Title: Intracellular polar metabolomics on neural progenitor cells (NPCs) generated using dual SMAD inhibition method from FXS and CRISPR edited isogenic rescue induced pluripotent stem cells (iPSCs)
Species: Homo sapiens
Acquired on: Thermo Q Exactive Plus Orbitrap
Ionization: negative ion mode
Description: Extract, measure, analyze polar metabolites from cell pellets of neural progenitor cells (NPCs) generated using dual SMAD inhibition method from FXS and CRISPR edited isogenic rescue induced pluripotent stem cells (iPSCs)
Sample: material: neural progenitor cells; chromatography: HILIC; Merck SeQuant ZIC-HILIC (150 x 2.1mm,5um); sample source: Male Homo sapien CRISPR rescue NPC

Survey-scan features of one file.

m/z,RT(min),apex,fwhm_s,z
76.969,13.39,4.6e6,19,-
134.046,13.42,9.4e6,17,-
161.045,13.42,6.2e6,104,-
78.958,13.42,2.8e6,26,-
112.936,13.52,1.3e6,13,-
94.979,13.56,1.8e7,13,-
76.969,13.56,4.5e6,4,-
174.946,13.61,6.4e6,13,-
252.924,13.61,5.0e6,148,-
135.944,13.61,3.9e6,35,-
312.892,13.61,3.8e6,144,-
390.869,13.61,9.6e5,139,1
76.969,13.64,4.2e6,6,-
94.992,13.73,8.9e5,14,-
94.979,13.78,1.9e7,10,-
174.946,13.78,6.0e6,7,-
76.969,13.78,4.4e6,7,-
125.023,13.78,2.2e6,152,-
134.046,13.81,9.7e6,19,-
161.045,13.81,6.4e6,23,-
135.944,13.81,4.1e6,7,1
78.958,13.85,2.5e6,30,-
134.046,13.88,8.6e6,7,-
118.040,13.90,7.0e5,33,-
135.944,13.97,3.9e6,12,-
76.969,14.00,4.2e6,23,-
134.046,14.17,8.6e6,14,-
174.946,14.17,5.4e6,22,-
94.979,14.22,1.8e7,12,-
135.944,14.24,4.0e6,39,-
134.046,14.26,8.5e6,6,-
106.040,14.29,6.3e6,7,1
161.045,14.29,5.4e6,29,-
107.035,14.29,4.3e6,7,1
132.056,14.29,1.7e6,7,1
145.051,14.29,1.5e6,7,1
118.040,14.29,7.2e5,7,-
157.051,14.29,7.0e5,7,-
78.958,14.38,2.1e6,7,-
94.979,14.46,1.7e7,10,-
